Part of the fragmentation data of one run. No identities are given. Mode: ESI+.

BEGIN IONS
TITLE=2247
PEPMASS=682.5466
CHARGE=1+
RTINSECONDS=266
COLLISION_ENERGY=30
67.080 63
119.979 87
270.996 79
419.444 100
END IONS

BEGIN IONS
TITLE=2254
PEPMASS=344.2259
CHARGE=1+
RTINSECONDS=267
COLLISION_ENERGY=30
88.113 6
215.104 5
241.235 18
284.295 100
END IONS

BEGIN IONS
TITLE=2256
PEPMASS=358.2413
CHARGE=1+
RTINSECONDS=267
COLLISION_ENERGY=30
64.066 18
78.420 17
91.553 100
112.835 23
123.081 21
END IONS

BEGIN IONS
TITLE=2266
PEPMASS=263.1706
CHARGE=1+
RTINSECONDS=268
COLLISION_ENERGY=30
101.009 14
119.020 67
137.030 31
151.049 9
161.040 10
161.066 100
179.052 15
179.076 64
END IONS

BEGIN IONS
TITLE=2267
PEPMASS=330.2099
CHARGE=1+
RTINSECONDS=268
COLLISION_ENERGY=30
122.044 66
137.009 84
172.039 75
177.139 72
266.267 80
326.783 100
END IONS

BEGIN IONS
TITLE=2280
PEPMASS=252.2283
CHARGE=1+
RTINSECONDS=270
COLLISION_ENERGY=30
65.897 21
89.932 21
102.128 100
150.027 32
196.221 24
END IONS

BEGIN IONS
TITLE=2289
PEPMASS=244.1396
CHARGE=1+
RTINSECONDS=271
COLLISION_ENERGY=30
82.902 15
101.009 38
119.019 97
137.030 58
142.035 69
160.046 22
161.066 100
165.088 15
179.077 49
182.119 16
183.107 15
226.180 23
END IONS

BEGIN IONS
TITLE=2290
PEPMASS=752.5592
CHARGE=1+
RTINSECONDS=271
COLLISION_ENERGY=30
88.113 100
108.041 76
118.948 77
174.227 80
273.962 73
275.265 78
278.331 72
306.017 80
657.758 98
END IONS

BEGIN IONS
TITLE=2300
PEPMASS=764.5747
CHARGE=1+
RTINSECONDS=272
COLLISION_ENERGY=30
80.004 13
102.128 100
270.823 13
357.081 14
661.069 15
761.715 16
END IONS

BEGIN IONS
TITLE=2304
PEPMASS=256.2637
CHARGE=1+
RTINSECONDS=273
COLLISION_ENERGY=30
103.105 7
112.153 9
194.010 19
196.065 10
256.263 100
END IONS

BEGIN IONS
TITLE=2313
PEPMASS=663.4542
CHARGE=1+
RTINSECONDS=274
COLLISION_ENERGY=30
52.019 75
62.087 88
151.845 100
172.791 81
END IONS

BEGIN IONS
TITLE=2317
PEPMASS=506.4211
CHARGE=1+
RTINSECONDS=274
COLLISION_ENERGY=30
88.113 100
258.043 10
287.007 10
455.167 12
END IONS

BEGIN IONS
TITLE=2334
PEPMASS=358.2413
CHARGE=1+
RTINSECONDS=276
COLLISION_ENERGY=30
50.437 44
51.535 43
52.713 37
53.009 38
54.609 39
63.107 39
84.803 52
91.552 100
132.050 47
216.269 53
END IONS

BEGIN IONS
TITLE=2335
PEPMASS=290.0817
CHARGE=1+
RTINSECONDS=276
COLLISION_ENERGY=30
58.994 8
147.833 10
169.086 13
187.978 18
205.988 100
END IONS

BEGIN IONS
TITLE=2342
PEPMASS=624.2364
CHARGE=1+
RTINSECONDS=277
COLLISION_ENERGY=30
99.022 38
225.043 48
239.095 100
299.060 48
414.364 41
END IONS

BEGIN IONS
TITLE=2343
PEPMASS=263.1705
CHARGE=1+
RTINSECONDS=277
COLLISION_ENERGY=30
65.044 12
119.019 100
137.029 26
161.040 25
161.066 85
179.077 85
207.058 15
END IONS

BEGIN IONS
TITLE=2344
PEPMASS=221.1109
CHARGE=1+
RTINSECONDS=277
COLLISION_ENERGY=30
62.970 10
69.035 15
113.024 50
125.023 10
129.861 11
133.100 11
161.044 53
221.111 100
END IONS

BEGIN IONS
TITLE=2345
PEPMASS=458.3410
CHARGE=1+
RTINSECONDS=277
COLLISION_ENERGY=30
59.061 59
88.113 100
304.072 14
347.150 16
END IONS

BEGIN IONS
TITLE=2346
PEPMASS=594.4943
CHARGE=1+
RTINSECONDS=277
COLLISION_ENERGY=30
51.177 78
62.716 85
69.666 67
83.944 72
115.617 93
426.490 100
END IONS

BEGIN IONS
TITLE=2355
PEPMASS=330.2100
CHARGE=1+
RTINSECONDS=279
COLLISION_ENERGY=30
65.224 25
70.516 27
83.750 27
91.550 65
91.556 100
107.553 27
120.875 26
171.544 28
182.064 31
END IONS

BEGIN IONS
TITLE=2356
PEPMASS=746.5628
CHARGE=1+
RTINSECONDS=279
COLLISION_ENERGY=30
89.061 100
109.876 47
304.275 47
304.954 48
370.369 45
510.204 48
666.140 51
684.565 62
END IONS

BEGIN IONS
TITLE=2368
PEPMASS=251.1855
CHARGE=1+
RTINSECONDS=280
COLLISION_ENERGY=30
51.914 8
59.050 50
75.101 9
112.919 9
149.024 100
END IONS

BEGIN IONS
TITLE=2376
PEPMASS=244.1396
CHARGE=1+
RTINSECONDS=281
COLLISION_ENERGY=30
63.065 11
101.009 23
103.013 15
109.041 13
119.020 100
137.030 27
142.035 54
161.066 54
179.077 51
195.238 14
213.791 16
226.179 19
END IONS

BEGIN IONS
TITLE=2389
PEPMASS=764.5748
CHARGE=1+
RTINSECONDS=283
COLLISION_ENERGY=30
89.098 15
102.128 100
103.979 15
149.110 20
251.724 16
297.715 17
382.678 16
650.128 17
END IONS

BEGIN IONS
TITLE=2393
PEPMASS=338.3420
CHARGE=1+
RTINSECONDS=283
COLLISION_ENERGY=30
74.020 41
83.086 43
97.102 49
109.101 39
114.092 49
136.915 39
183.208 42
242.748 36
256.265 52
338.341 100
END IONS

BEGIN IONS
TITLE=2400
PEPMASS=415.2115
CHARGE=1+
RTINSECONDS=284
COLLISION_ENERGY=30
59.061 28
61.308 13
63.757 13
91.550 30
91.555 37
95.807 15
119.086 100
END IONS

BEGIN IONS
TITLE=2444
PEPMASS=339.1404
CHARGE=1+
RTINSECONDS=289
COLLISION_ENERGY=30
92.985 22
98.976 21
147.904 24
149.052 25
160.061 100
177.087 90
245.183 23
339.137 45
END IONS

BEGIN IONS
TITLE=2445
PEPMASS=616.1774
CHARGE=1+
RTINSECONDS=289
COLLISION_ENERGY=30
55.284 58
64.382 78
72.755 60
75.202 57
75.790 63
83.276 61
84.952 63
85.869 64
91.554 96
98.186 60
101.557 64
115.622 100
175.688 72
247.646 85
533.971 76
END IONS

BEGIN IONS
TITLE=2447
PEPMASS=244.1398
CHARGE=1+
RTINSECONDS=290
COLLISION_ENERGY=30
101.009 19
119.019 100
124.024 8
137.030 47
142.035 58
142.939 4
143.056 5
160.045 24
161.066 89
179.076 55
202.093 7
203.113 5
END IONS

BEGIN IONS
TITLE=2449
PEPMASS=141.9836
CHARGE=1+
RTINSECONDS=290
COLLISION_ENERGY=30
63.974 33
124.039 100
END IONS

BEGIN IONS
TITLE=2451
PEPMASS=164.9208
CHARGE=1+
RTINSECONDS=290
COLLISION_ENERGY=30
63.597 28
69.367 35
91.553 54
102.747 37
117.778 34
149.880 38
164.921 100
END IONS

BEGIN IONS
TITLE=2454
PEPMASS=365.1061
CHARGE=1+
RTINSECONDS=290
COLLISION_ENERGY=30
132.124 96
162.040 83
221.218 87
275.296 100
276.899 96
END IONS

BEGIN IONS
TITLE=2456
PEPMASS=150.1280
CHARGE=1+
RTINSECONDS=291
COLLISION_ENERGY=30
50.874 9
52.688 9
54.019 9
56.192 8
57.454 9
102.425 13
142.403 10
150.128 100
END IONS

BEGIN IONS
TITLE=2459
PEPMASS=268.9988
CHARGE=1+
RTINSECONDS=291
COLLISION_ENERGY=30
104.993 100
139.828 9
223.181 35
END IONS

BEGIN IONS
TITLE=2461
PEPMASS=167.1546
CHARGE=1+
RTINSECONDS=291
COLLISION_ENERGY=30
117.995 3
149.023 6
167.154 100
END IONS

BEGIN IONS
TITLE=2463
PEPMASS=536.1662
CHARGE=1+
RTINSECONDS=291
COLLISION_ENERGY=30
84.951 46
122.106 48
183.012 49
299.063 100
END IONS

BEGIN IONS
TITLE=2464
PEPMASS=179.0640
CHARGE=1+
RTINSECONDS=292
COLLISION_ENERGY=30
56.724 8
75.735 11
91.551 9
113.199 11
136.554 9
179.064 100
END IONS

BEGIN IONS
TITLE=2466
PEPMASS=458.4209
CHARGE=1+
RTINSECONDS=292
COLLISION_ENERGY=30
55.063 16
56.015 19
88.113 100
194.793 26
END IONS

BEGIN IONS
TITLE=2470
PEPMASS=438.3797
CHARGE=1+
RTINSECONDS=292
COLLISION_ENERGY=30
58.450 64
58.484 56
64.687 63
91.555 100
96.239 75
97.367 62
98.800 70
126.670 70
203.430 80
371.276 81
END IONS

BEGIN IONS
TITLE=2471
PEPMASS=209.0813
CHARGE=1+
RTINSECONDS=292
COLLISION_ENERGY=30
53.165 9
53.594 8
54.644 9
84.564 10
91.552 14
138.195 10
149.023 100
152.308 10
185.384 10
203.868 11
END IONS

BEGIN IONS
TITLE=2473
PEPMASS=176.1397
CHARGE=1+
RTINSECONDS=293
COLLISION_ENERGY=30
64.923 18
67.574 19
74.449 19
74.749 19
81.269 21
91.289 24
91.551 23
91.555 28
116.513 26
118.087 100
169.377 25
END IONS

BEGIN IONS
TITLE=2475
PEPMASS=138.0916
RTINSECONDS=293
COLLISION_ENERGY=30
81.066 1
138.091 100
END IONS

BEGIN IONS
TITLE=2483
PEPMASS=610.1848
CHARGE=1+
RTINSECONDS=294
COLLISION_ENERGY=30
67.297 60
91.553 100
97.262 60
98.465 55
101.110 47
117.587 57
196.319 57
355.070 95
367.531 65
373.007 66
END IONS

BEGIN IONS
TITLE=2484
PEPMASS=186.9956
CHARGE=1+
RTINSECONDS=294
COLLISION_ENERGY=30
88.022 94
95.920 33
103.126 31
104.993 100
127.076 31
END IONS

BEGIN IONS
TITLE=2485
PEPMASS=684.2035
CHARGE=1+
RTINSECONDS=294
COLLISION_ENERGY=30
52.951 60
65.550 55
73.613 69
91.553 100
99.373 65
106.535 63
115.007 67
255.549 84
298.609 86
306.480 75
END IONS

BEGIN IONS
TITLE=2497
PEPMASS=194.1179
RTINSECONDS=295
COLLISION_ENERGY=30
53.608 13
91.557 21
103.318 19
135.044 30
179.369 19
194.117 100
END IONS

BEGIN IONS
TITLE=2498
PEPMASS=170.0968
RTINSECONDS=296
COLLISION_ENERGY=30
51.909 10
59.892 10
80.001 11
86.098 13
114.975 11
128.954 12
141.127 13
170.097 100
END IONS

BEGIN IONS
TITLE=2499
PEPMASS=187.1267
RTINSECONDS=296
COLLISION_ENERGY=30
88.022 100
104.993 71
109.065 21
131.851 24
187.127 69
END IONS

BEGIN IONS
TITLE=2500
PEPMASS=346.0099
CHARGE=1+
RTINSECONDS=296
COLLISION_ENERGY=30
72.103 92
198.840 100
237.174 84
326.063 86
END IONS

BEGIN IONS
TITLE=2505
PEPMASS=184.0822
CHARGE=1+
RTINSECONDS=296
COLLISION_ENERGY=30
86.097 80
119.019 100
137.029 74
END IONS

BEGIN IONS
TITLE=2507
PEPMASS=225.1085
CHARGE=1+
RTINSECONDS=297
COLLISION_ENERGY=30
66.964 11
101.009 18
102.129 14
119.019 85
137.030 23
138.054 13
142.035 100
160.046 36
161.065 26
179.077 17
END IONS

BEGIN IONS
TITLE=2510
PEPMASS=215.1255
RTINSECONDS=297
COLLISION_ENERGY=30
79.123 17
83.026 17
84.526 18
85.657 25
91.552 23
141.576 19
199.447 21
215.126 100
END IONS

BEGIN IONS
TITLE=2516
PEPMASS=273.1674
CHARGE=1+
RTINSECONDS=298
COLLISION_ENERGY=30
56.913 5
66.948 5
235.839 5
240.729 5
273.167 100
END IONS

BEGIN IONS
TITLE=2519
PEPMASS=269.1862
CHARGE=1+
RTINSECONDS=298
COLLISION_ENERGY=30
104.993 100
129.121 25
145.881 32
176.937 28
269.183 39
END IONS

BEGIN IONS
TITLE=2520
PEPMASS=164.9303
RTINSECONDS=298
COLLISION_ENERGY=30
85.879 60
95.086 72
164.931 100
END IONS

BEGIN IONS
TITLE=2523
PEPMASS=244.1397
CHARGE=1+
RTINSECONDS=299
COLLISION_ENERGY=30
119.019 100
124.025 14
137.030 52
142.035 63
151.077 11
160.045 19
161.066 82
163.027 10
169.086 13
169.844 11
179.077 75
END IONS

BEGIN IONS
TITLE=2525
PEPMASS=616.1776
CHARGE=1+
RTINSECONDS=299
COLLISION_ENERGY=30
69.074 88
73.955 78
119.047 79
137.030 75
212.176 79
390.760 86
509.152 100
END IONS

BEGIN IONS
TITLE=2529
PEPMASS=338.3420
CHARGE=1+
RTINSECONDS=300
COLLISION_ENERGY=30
91.554 100
101.060 90
115.613 71
147.053 72
182.413 65
276.746 77
END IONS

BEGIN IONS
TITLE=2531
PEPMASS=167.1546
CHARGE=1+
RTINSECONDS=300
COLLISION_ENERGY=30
52.363 4
56.613 5
66.427 5
80.250 5
91.553 5
149.024 11
159.593 6
167.154 100
END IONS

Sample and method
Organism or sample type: Homo sapiens
Instrument: Thermo Q Exactive Orbitrap
Run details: clinical group: healthy control; extract: methanol; method: reversed-phase C18, positive mode; material: whole blood; sample source: Whole blood; disease state: Healthy control
Data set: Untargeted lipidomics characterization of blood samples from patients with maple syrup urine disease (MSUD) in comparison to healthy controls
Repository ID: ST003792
